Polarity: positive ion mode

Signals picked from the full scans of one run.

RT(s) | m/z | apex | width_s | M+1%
277 | 145.932 | 1.7e1 | 5 | -
277 | 577.155 | 2.3e1 | 7 | -
277 | 112.015 | 1.9e1 | 6 | -
278 | 117.936 | 1.1e1 | 6 | -
278 | 163.135 | 4.1e1 | 3 | -
279 | 158.003 | 1.7e1 | 4 | -
279 | 565.162 | 1.5e1 | 4 | -
279 | 554.224 | 1.4e1 | 4 | -
279 | 114.969 | 1.1e1 | 3 | -
279 | 323.127 | 6.9e1 | 3 | -
279 | 559.173 | 1.9e1 | 4 | -
280 | 593.153 | 5.3e1 | 6 | -
280 | 543.189 | 5.1e1 | 3 | -
280 | 539.237 | 2.4e1 | 3 | -
280 | 137.060 | 1.9e1 | 3 | -
280 | 593.142 | 5.0e1 | 5 | -
280 | 141.958 | 4.9e1 | 11 | -
280 | 359.149 | 2.1e1 | 3 | -
281 | 787.201 | 6.6e1 | 4 | -
281 | 625.162 | 3.3e1 | 8 | -
281 | 139.982 | 1.1e1 | 5 | -
282 | 165.057 | 2.9e1 | 3 | -
282 | 540.232 | 2.0e1 | 3 | -
282 | 171.992 | 1.4e1 | 3 | -
283 | 111.019 | 5.2e1 | 33 | -
283 | 143.960 | 1.4e1 | 4 | -
283 | 557.170 | 1.2e1 | 3 | -
284 | 186.960 | 4.2e1 | 5 | -
284 | 111.984 | 1.6e1 | 5 | -
284 | 115.963 | 1.5e1 | 4 | -
286 | 130.966 | 6.3e1 | 11 | -
286 | 186.957 | 5.1e1 | 3 | -
286 | 156.972 | 1.5e1 | 7 | -
287 | 171.995 | 1.2e1 | 8 | -
288 | 110.018 | 1.7e1 | 8 | -
288 | 169.976 | 1.2e1 | 8 | -
288 | 141.962 | 4.1e1 | 4 | -
288 | 115.969 | 1.6e1 | 3 | -
289 | 112.016 | 2.2e1 | 11 | -
290 | 207.068 | 5.5e1 | 4 | -
291 | 375.006 | 4.4e1 | 3 | -
291 | 165.055 | 2.7e1 | 3 | -
291 | 823.203 | 6.9e1 | 2 | -
291 | 854.126 | 6.5e1 | 3 | -
291 | 815.197 | 2.7e1 | 3 | -
291 | 856.145 | 2.1e1 | 5 | -
292 | 809.632 | 1.1e1 | 3 | -
292 | 398.057 | 1.4e1 | 3 | -
292 | 778.224 | 1.1e1 | 3 | -
293 | 827.118 | 3.0e1 | 5 | -
293 | 1596.348 | 2.3e1 | 3 | -
293 | 798.658 | 2.2e1 | 3 | -
293 | 813.172 | 1.9e1 | 3 | -
293 | 413.068 | 4.3e1 | 3 | -
294 | 141.959 | 4.3e1 | 5 | -
295 | 347.072 | 6.3e1 | 3 | -
295 | 169.977 | 1.3e1 | 4 | -
296 | 111.984 | 2.2e1 | 9 | -
296 | 100.509 | 1.6e1 | 14 | -
296 | 157.999 | 1.2e1 | 5 | -
297 | 159.965 | 1.5e1 | 5 | -
297 | 596.271 | 1.1e1 | 5 | -
297 | 207.066 | 3.9e1 | 2 | -
297 | 595.173 | 3.1e1 | 5 | -
298 | 567.166 | 4.3e1 | 4 | -
298 | 495.126 | 2.2e1 | 4 | -
298 | 273.167 | 1.3e1 | 5 | -
298 | 115.965 | 2.0e1 | 10 | -
298 | 156.966 | 1.2e1 | 5 | -
299 | 141.959 | 4.6e1 | 6 | 15
299 | 347.077 | 6.7e1 | 3 | -
299 | 182.187 | 3.3e1 | 5 | -
299 | 171.993 | 1.4e1 | 11 | -
299 | 110.013 | 1.2e1 | 4 | -
299 | 596.171 | 1.1e1 | 5 | -
300 | 112.018 | 1.9e1 | 11 | -
301 | 111.984 | 2.4e1 | 10 | -
301 | 624.271 | 2.2e1 | 8 | -
301 | 145.933 | 1.9e1 | 6 | -
301 | 625.266 | 1.6e1 | 4 | -
301 | 117.932 | 1.1e1 | 7 | -
302 | 209.154 | 3.1e1 | 3 | -
302 | 169.981 | 1.9e1 | 5 | -
303 | 128.952 | 6.4e1 | 38 | -
303 | 112.955 | 1.9e1 | 4 | -
303 | 802.202 | 1.3e1 | 3 | -
304 | 569.820 | 1.6e1 | 5 | -
304 | 141.959 | 5.3e1 | 27 | -
304 | 609.182 | 4.2e1 | 4 | -
304 | 157.998 | 1.3e1 | 4 | -
305 | 112.961 | 1.9e1 | 6 | -
305 | 156.967 | 1.5e1 | 5 | -
306 | 347.074 | 3.6e1 | 4 | -
306 | 154.993 | 2.0e1 | 4 | -
307 | 833.201 | 1.6e1 | 4 | -
307 | 143.956 | 1.3e1 | 6 | -
307 | 186.957 | 4.9e1 | 19 | -
307 | 743.205 | 3.6e1 | 4 | -
307 | 595.269 | 1.9e1 | 5 | -
308 | 552.256 | 2.6e1 | 3 | -
308 | 114.970 | 1.5e1 | 20 | -
308 | 191.146 | 2.7e1 | 3 | -
309 | 594.264 | 4.3e1 | 4 | -
309 | 787.190 | 3.4e1 | 4 | -
309 | 802.230 | 3.1e1 | 4 | -
309 | 139.983 | 1.2e1 | 3 | -
310 | 112.018 | 2.2e1 | 5 | -
312 | 128.951 | 6.6e1 | 14 | -
312 | 114.974 | 2.0e1 | 12 | -
312 | 128.954 | 5.9e1 | 5 | -
312 | 154.992 | 1.6e1 | 4 | -
314 | 761.274 | 1.3e1 | 3 | -
315 | 263.973 | 3.4e1 | 2 | -
315 | 105.033 | 2.7e1 | 2 | -
315 | 123.044 | 1.6e1 | 4 | -
315 | 117.957 | 1.1e1 | 4 | -
315 | 550.243 | 1.2e1 | 7 | -
316 | 115.967 | 2.2e1 | 9 | -
316 | 401.152 | 1.3e1 | 4 | -
316 | 112.013 | 2.1e1 | 4 | -
317 | 171.992 | 1.7e1 | 3 | -
318 | 1007.237 | 3.0e1 | 4 | -
318 | 158.002 | 1.6e1 | 7 | -
318 | 525.127 | 3.5e1 | 4 | -
318 | 354.089 | 3.5e1 | 5 | -
318 | 1530.299 | 1.7e1 | 3 | -
318 | 741.220 | 1.2e1 | 4 | -
319 | 588.076 | 7.0e1 | 4 | -
319 | 592.052 | 5.6e1 | 3 | -
320 | 507.118 | 2.8e1 | 4 | 54
320 | 115.964 | 1.7e1 | 12 | -
320 | 143.958 | 1.3e1 | 7 | -
321 | 139.984 | 1.4e1 | 3 | -
321 | 100.505 | 1.1e1 | 4 | -
321 | 191.143 | 6.8e1 | 3 | -
321 | 113.963 | 6.3e1 | 9 | -
322 | 149.132 | 1.3e1 | 3 | -
322 | 195.140 | 3.0e1 | 3 | -
324 | 158.001 | 1.3e1 | 5 | -
325 | 169.977 | 1.7e1 | 6 | -
325 | 171.989 | 1.3e1 | 5 | -
326 | 102.092 | 1.1e1 | 4 | -
327 | 171.999 | 1.6e1 | 3 | -
328 | 186.957 | 5.1e1 | 10 | -
328 | 112.017 | 3.0e1 | 24 | -
328 | 100.509 | 2.2e1 | 28 | -
329 | 111.984 | 2.7e1 | 4 | -
329 | 258.886 | 1.1e1 | 3 | -
330 | 156.969 | 1.2e1 | 5 | -
330 | 655.192 | 2.4e1 | 5 | -
330 | 112.956 | 1.1e1 | 5 | -
331 | 745.203 | 3.7e1 | 4 | -
331 | 110.018 | 2.0e1 | 13 | -
331 | 714.201 | 1.4e1 | 3 | -
332 | 754.251 | 5.4e1 | 4 | -
332 | 711.189 | 3.2e1 | 3 | -
332 | 516.144 | 2.9e1 | 5 | -
332 | 114.969 | 1.2e1 | 4 | -
332 | 760.205 | 1.8e1 | 3 | -
332 | 159.961 | 1.4e1 | 6 | -
332 | 117.933 | 1.1e1 | 6 | -
333 | 755.243 | 1.6e1 | 4 | -
333 | 835.245 | 1.8e1 | 6 | -
333 | 149.952 | 1.5e1 | 5 | -
334 | 128.952 | 6.9e1 | 25 | -
334 | 801.219 | 4.8e1 | 4 | -
335 | 186.960 | 5.2e1 | 3 | -
335 | 158.008 | 1.3e1 | 4 | -
335 | 114.972 | 1.3e1 | 5 | -
336 | 111.980 | 2.4e1 | 4 | -
337 | 115.966 | 2.3e1 | 10 | -
338 | 141.961 | 5.7e1 | 16 | 18
338 | 117.938 | 1.2e1 | 5 | -
339 | 659.195 | 6.6e1 | 4 | 42
339 | 112.960 | 1.7e1 | 14 | -
341 | 567.168 | 4.6e1 | 4 | -
342 | 169.981 | 1.7e1 | 5 | -
343 | 711.184 | 2.7e1 | 5 | -
344 | 772.209 | 2.0e1 | 4 | -
344 | 115.962 | 1.9e1 | 2 | -
344 | 578.114 | 1.3e1 | 3 | -
345 | 114.973 | 1.6e1 | 10 | -
346 | 159.964 | 3.0e1 | 4 | -
346 | 171.993 | 1.4e1 | 5 | -
346 | 213.147 | 4.8e1 | 4 | -
347 | 331.084 | 2.7e1 | 6 | -
347 | 330.065 | 1.7e1 | 5 | -
348 | 186.955 | 5.8e1 | 12 | -
348 | 581.142 | 1.2e1 | 3 | -
349 | 128.951 | 6.0e1 | 3 | -
349 | 112.014 | 2.7e1 | 9 | -
350 | 759.212 | 1.5e1 | 4 | -
350 | 169.977 | 1.5e1 | 5 | -
350 | 156.966 | 1.3e1 | 5 | -
350 | 171.994 | 1.4e1 | 3 | -
351 | 141.958 | 6.2e1 | 6 | -
352 | 145.933 | 1.5e1 | 3 | -
352 | 139.987 | 1.3e1 | 6 | -
353 | 111.985 | 2.8e1 | 7 | -
354 | 775.208 | 6.7e1 | 4 | 55
